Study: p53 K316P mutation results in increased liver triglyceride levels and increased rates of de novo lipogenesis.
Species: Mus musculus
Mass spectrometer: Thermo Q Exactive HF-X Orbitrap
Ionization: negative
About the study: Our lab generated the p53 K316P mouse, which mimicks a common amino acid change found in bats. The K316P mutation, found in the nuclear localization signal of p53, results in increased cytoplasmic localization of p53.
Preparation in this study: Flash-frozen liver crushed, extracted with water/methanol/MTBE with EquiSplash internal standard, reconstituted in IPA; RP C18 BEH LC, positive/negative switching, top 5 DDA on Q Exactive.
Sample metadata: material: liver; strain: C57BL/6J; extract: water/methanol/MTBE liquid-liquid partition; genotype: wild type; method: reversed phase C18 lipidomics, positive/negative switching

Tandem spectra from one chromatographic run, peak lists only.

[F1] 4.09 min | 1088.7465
{"mzs": [197.1292, 302.2373, 1088.7452, 143.1178, 155.0808, 186.1245, 256.2051, 757.0580, 893.6359, 1052.0248, 818.5017, 256.2977, 265.1818, 575.2687, 282.1823, 144.1040, 88.9473, 84.0250], "intensities": [100, 83, 59, 59, 54, 48, 42, 41, 39, 38, 37, 36, 34, 31, 31, 30, 29, 28]}

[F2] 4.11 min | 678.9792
{"mzs": [217.0664, 166.9922, 402.3888, 314.9887, 346.9118, 398.0399, 462.1956, 470.4229], "intensities": [100, 86, 29, 29, 27, 23, 23, 21]}

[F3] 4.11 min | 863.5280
{"mzs": [213.0136, 458.1982, 323.7109, 87.0784], "intensities": [100, 36, 34, 33]}

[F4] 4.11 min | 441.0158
{"mzs": [441.0168, 302.2321, 60.9866, 60.9896, 96.9590, 119.8791], "intensities": [100, 12, 9, 8, 5, 5]}

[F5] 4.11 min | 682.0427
{"mzs": [453.0345, 60.9841, 76.6654, 213.0140, 132.6243, 129.6221], "intensities": [100, 84, 46, 45, 42, 35]}

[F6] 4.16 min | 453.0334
{"mzs": [453.0362, 213.0147, 143.0106, 255.2348, 92.9948, 277.2065, 312.2472], "intensities": [100, 54, 28, 12, 12, 10, 10]}

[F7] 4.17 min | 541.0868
{"mzs": [497.0995, 213.0144, 217.1920, 162.9035], "intensities": [100, 70, 48, 12]}

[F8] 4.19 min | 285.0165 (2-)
{"mzs": [257.0213, 264.9909, 302.1919, 216.9884, 244.9842, 60.9881, 217.4678, 178.9932, 117.6801, 125.1004, 246.8373, 50.5407, 98.7973], "intensities": [100, 28, 21, 19, 18, 15, 11, 10, 8, 8, 8, 7, 7]}

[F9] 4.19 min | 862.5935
{"mzs": [60.9860, 213.0150, 60.9826, 110.1007, 756.3146], "intensities": [100, 96, 78, 49, 44]}

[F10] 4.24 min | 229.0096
{"mzs": [229.0094], "intensities": [100]}

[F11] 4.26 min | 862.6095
{"mzs": [213.0148, 218.9569, 218.9761, 250.7705], "intensities": [100, 90, 56, 47]}

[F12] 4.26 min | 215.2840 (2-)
{"mzs": [125.8721, 122.8930, 194.9874, 186.8970, 166.9926, 60.8654, 157.8621, 195.0061, 128.9954, 237.8118, 120.9145, 58.2463, 150.4866, 61.8232, 150.0690, 92.7433, 63.4295, 104.8187], "intensities": [100, 86, 83, 81, 64, 39, 37, 30, 22, 18, 18, 18, 17, 17, 16, 15, 14, 14]}

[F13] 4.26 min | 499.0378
{"mzs": [453.0337, 102.9475, 146.9377, 174.8774, 118.9426, 421.0258, 130.8882, 295.0030, 209.1554], "intensities": [100, 97, 65, 43, 17, 17, 16, 16, 14]}

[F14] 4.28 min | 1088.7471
{"mzs": [197.1299, 143.1183, 155.0827, 1088.7518, 373.2941, 186.1250, 256.2026, 1042.7067, 508.3497, 868.1233, 722.4459, 157.1361, 353.6856], "intensities": [100, 69, 69, 67, 51, 51, 51, 50, 49, 46, 44, 42, 42]}

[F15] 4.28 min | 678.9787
{"mzs": [166.9921, 314.9894, 527.7484, 164.9591], "intensities": [100, 22, 19, 18]}

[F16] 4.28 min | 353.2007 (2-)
{"mzs": [353.2007, 96.9589, 60.9869, 266.9872, 208.8409, 332.9815, 50.7981, 360.2080, 279.8302, 126.7193, 279.9460, 169.4124, 310.7538, 112.2870, 139.2184, 91.5185, 188.0640, 149.4886, 59.5265, 141.2207], "intensities": [100, 32, 9, 7, 5, 5, 5, 5, 4, 4, 4, 4, 4, 4, 4, 4, 4, 4, 4, 4]}

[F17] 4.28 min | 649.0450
{"mzs": [649.0435, 277.0977, 602.0411, 233.8416, 291.0867, 635.5294, 435.0172, 205.0775, 530.0870, 175.2076, 51.9436, 137.0279], "intensities": [100, 25, 24, 23, 22, 22, 22, 21, 21, 21, 20, 19]}

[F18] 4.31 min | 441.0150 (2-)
{"mzs": [441.0172, 215.7028, 60.8126, 96.9589, 100.1976, 92.0327, 173.0714, 262.6732, 102.5577, 73.1309, 63.6676, 72.9796, 71.7813], "intensities": [100, 41, 13, 11, 7, 7, 7, 7, 6, 6, 6, 6, 6]}

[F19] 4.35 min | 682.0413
{"mzs": [453.0323, 60.9858, 302.2410, 661.2686, 116.0267, 177.0036], "intensities": [100, 83, 77, 53, 43, 41]}

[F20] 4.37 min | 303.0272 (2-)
{"mzs": [257.0217, 215.6225, 60.8250, 282.9796, 216.9892, 262.9940, 254.9870, 72.1161, 234.9975, 81.7769, 51.1390, 100.5611, 242.9881, 116.9948, 65.0422, 64.1002, 106.3657], "intensities": [100, 63, 19, 19, 19, 19, 15, 10, 10, 10, 10, 9, 9, 9, 9, 9, 8]}

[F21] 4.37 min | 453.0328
{"mzs": [453.0358, 213.0141, 215.1127, 143.0109, 126.8802, 215.1392, 60.9042, 143.8537, 174.0847, 78.9035], "intensities": [100, 51, 33, 31, 28, 26, 20, 10, 8, 7]}

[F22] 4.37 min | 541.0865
{"mzs": [497.0940, 213.0141, 215.1247, 60.9882, 467.5549, 98.0430, 55.9580, 302.3138, 215.0922], "intensities": [100, 70, 37, 18, 13, 13, 12, 12, 11]}

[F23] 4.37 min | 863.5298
{"mzs": [213.0147, 60.9862, 60.9831], "intensities": [100, 71, 56]}

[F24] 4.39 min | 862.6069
{"mzs": [213.0150, 424.2546, 180.8404, 131.1636], "intensities": [100, 60, 54, 51]}

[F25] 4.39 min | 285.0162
{"mzs": [257.0210, 264.9896, 244.9841, 216.9384, 216.9130, 216.9895, 178.9918], "intensities": [100, 30, 28, 23, 16, 14, 11]}

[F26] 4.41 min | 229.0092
{"mzs": [229.0091, 215.0111], "intensities": [100, 1]}

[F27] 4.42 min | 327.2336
{"mzs": [306.9813, 327.2322, 136.9082, 60.9889, 302.1887, 283.2439, 146.9372, 286.9933, 102.9483, 242.9849, 293.7867, 316.9436, 59.0126, 115.8779, 148.0857, 113.0795], "intensities": [100, 90, 69, 60, 57, 56, 44, 43, 40, 33, 33, 32, 32, 30, 28, 28]}

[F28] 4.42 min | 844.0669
{"mzs": [60.9866, 60.9834, 538.5554, 645.2162, 647.0367, 153.8176], "intensities": [100, 58, 56, 47, 47, 47]}

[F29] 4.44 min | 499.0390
{"mzs": [453.0331, 218.9624, 213.0133, 338.7671, 104.9290, 144.8728], "intensities": [100, 37, 23, 18, 17, 16]}

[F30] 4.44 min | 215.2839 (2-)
{"mzs": [122.8932, 125.8720, 186.8967, 194.9872, 166.9923, 128.9952, 157.8624, 195.0054, 218.9506, 116.9945, 175.0009, 167.0104, 218.9727, 158.3043, 141.5255, 185.3441, 50.5919, 106.9537, 74.4846], "intensities": [100, 73, 72, 69, 60, 30, 30, 27, 27, 18, 18, 17, 16, 14, 14, 14, 13, 13, 12]}

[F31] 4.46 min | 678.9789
{"mzs": [217.3605, 166.9915, 60.6950, 193.2682, 122.5384, 314.9844, 153.8356, 189.3138, 213.5534, 89.8029, 72.2310, 88.3092], "intensities": [100, 74, 34, 30, 26, 23, 22, 21, 21, 20, 20, 18]}

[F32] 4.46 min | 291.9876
{"mzs": [291.9870, 228.0249, 213.0555, 56.9519, 216.0042], "intensities": [100, 99, 3, 3, 3]}

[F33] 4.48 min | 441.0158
{"mzs": [441.0164, 96.9593, 183.9779, 161.9100], "intensities": [100, 10, 5, 5]}

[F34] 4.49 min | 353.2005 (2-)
{"mzs": [353.2007, 96.9590, 216.5219, 60.7404, 312.9911, 332.9793, 292.9874, 266.9848, 125.8952, 268.5618, 64.0812, 66.1397, 184.8053, 295.3399, 228.0257, 174.5493, 183.8515, 258.2584, 159.4628, 70.2193], "intensities": [100, 34, 18, 6, 6, 5, 5, 4, 4, 4, 4, 4, 4, 3, 3, 3, 3, 3, 3, 3]}

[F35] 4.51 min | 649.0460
{"mzs": [649.0460, 60.9843, 435.0242, 185.0701, 385.0132, 208.8409], "intensities": [100, 37, 25, 17, 17, 16]}

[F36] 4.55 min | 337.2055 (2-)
{"mzs": [337.2060, 96.9590, 215.1250, 102.9476, 146.9376, 316.9792, 266.9871, 60.9028, 296.9980, 276.9887, 190.9283, 173.0452, 95.7682, 219.1955, 74.3647], "intensities": [100, 28, 19, 13, 13, 11, 4, 4, 3, 3, 2, 2, 2, 2, 2]}

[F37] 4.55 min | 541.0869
{"mzs": [497.0959, 215.1203, 213.0142, 60.9008, 60.9039, 407.7209, 116.0483, 123.0354], "intensities": [100, 98, 74, 26, 15, 13, 12, 12]}

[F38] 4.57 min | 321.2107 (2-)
{"mzs": [321.2107, 96.9590, 300.9904, 174.9551, 254.9867, 146.9598, 302.1890, 216.9329, 280.9823, 240.9888, 60.9903, 252.9877, 60.9873, 78.9583, 260.9982, 114.3646, 324.9695, 87.2574, 157.7666, 109.9552, 53.0199, 79.3521], "intensities": [100, 48, 4, 4, 3, 3, 3, 2, 2, 2, 2, 2, 1, 1, 1, 1, 1, 1, 1, 1, 1, 1]}

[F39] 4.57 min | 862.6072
{"mzs": [217.1926, 213.0138, 327.2502, 728.2300, 84.0658, 60.0212], "intensities": [100, 57, 35, 32, 27, 25]}

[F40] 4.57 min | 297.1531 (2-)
{"mzs": [297.1534, 183.0118, 214.8118, 276.9913, 256.9847, 60.9911, 184.0189, 302.1891, 228.9885, 214.8365, 149.0090, 266.3981, 257.9873, 188.5849, 304.1037, 109.0901, 129.8872, 55.7535, 50.9018], "intensities": [100, 10, 6, 3, 3, 2, 1, 1, 1, 1, 1, 1, 1, 1, 1, 1, 1, 1, 1]}

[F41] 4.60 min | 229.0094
{"mzs": [229.0091], "intensities": [100]}

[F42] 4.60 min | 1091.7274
{"mzs": [283.2643, 508.3405, 1033.7400, 185.9335, 279.0471, 189.1205, 242.9559, 195.1302, 202.9131], "intensities": [100, 41, 15, 12, 12, 11, 11, 10, 10]}

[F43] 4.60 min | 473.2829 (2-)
{"mzs": [473.2825, 215.4785, 60.8413, 205.1596, 457.2535, 56.9802, 121.6131, 262.8099, 57.7804, 59.0831], "intensities": [100, 27, 10, 6, 5, 4, 3, 3, 3, 3]}

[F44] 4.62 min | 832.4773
{"mzs": [215.8453, 215.8202, 362.1738, 491.4781, 547.5990, 515.7106, 302.1867, 470.8942, 192.1620, 268.0807, 100.9839], "intensities": [100, 58, 42, 31, 31, 31, 27, 27, 26, 24, 22]}

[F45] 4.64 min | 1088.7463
{"mzs": [197.1294, 155.0818, 1088.7466, 256.2042, 143.1171, 482.7124, 579.4119, 602.3596, 893.6144, 848.5548, 494.8603, 332.8355, 169.9134], "intensities": [100, 58, 52, 52, 49, 40, 39, 38, 38, 37, 36, 34, 32]}

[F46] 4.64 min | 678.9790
{"mzs": [166.9920, 217.5635, 217.5855, 60.6857, 419.5357, 74.6514, 59.1359, 58.3791, 61.4524, 51.5064, 53.5686], "intensities": [100, 48, 39, 24, 22, 20, 19, 19, 18, 18, 17]}

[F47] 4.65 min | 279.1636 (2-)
{"mzs": [279.1633, 96.9590, 238.9926, 218.2903, 218.9863, 259.0211, 258.9965, 60.6564, 56.0157, 96.8440, 63.6921, 276.5372, 137.3608, 145.7038, 217.4464], "intensities": [100, 51, 4, 3, 2, 2, 2, 1, 1, 1, 1, 1, 1, 1, 1]}

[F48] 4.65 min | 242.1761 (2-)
{"mzs": [242.1759, 225.1492, 181.1592, 215.7183, 224.1653, 92.9944, 60.8122, 202.9920, 223.0009, 78.9579, 128.0001, 168.0422, 173.1671, 57.2074, 182.5735, 169.4263, 93.4940, 60.2456], "intensities": [100, 50, 34, 11, 7, 4, 4, 3, 3, 2, 2, 2, 2, 2, 2, 2, 2, 2]}

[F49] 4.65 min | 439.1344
{"mzs": [395.1434, 122.8934, 148.9083, 221.2479], "intensities": [100, 46, 36, 25]}

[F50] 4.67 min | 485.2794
{"mzs": [485.2793, 96.9590, 214.8468, 60.9916, 214.8217, 302.1909, 339.0017], "intensities": [100, 45, 35, 10, 9, 9, 5]}

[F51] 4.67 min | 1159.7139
{"mzs": [140.0836, 399.1762, 705.4819, 112.9842, 518.2960, 237.1349], "intensities": [100, 99, 98, 97, 93, 88]}

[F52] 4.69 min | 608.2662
{"mzs": [78.9579, 224.0687, 210.0528, 564.2756, 302.1903, 60.9957, 314.0108, 283.2643, 427.8689, 578.5023, 265.9883, 241.7855, 387.2940, 152.9160, 244.7546], "intensities": [100, 40, 26, 26, 25, 16, 12, 9, 9, 8, 8, 8, 8, 7, 7]}

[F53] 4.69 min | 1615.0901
{"mzs": [283.2640, 215.6632, 508.3405, 779.3313, 282.4635, 179.2427], "intensities": [100, 84, 64, 18, 14, 12]}

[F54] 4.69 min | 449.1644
{"mzs": [217.3635, 176.7078, 162.2683, 60.6951, 187.9490, 62.8358, 65.3806, 62.7445, 53.9576, 54.5026, 62.7157, 54.8006], "intensities": [100, 32, 31, 30, 27, 25, 25, 24, 24, 23, 23, 23]}

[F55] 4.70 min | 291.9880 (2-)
{"mzs": [228.0249, 291.9872, 217.3591, 60.6935, 63.1471, 67.4344, 57.0213, 51.0455], "intensities": [100, 95, 10, 5, 3, 3, 3, 3]}

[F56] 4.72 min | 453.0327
{"mzs": [453.0358, 213.0147, 281.2483, 143.0103, 60.9927, 95.8855, 96.9588], "intensities": [100, 58, 49, 24, 19, 11, 9]}

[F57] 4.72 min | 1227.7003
{"mzs": [112.9846, 853.0899, 922.0959, 833.4882, 589.1006, 284.7032, 125.1172, 98.9966], "intensities": [100, 61, 60, 53, 53, 52, 52, 49]}

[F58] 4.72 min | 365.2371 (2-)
{"mzs": [80.9641, 365.2377, 214.8262, 96.9590, 214.8002, 60.9915, 113.7294, 156.5814, 314.7860, 118.8899, 56.2053, 54.5247, 84.7133], "intensities": [100, 64, 28, 20, 11, 9, 4, 4, 4, 4, 4, 4, 4]}

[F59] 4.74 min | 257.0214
{"mzs": [257.0240, 213.0143, 217.9799, 216.9890, 236.9964, 228.9889, 190.9932, 135.9048, 210.9484, 82.1171, 182.9530], "intensities": [100, 84, 20, 16, 11, 10, 9, 7, 7, 7, 6]}

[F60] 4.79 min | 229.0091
{"mzs": [229.0091], "intensities": [100]}

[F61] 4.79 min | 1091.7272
{"mzs": [283.2636, 508.3408, 302.1964, 1038.2562, 441.0241, 304.0133, 378.3076, 921.2920], "intensities": [100, 39, 11, 10, 9, 8, 7, 7]}

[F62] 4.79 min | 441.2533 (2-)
{"mzs": [441.2528, 96.9590, 215.4830, 60.8428, 122.9743, 204.8735, 95.7463, 279.0930, 349.2574, 57.2388], "intensities": [100, 44, 18, 7, 5, 4, 3, 3, 3, 2]}

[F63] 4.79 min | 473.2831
{"mzs": [473.2818, 205.1585, 354.0206, 280.0580, 189.8829, 179.2114, 128.1122, 68.0209], "intensities": [100, 5, 3, 3, 3, 3, 3, 2]}
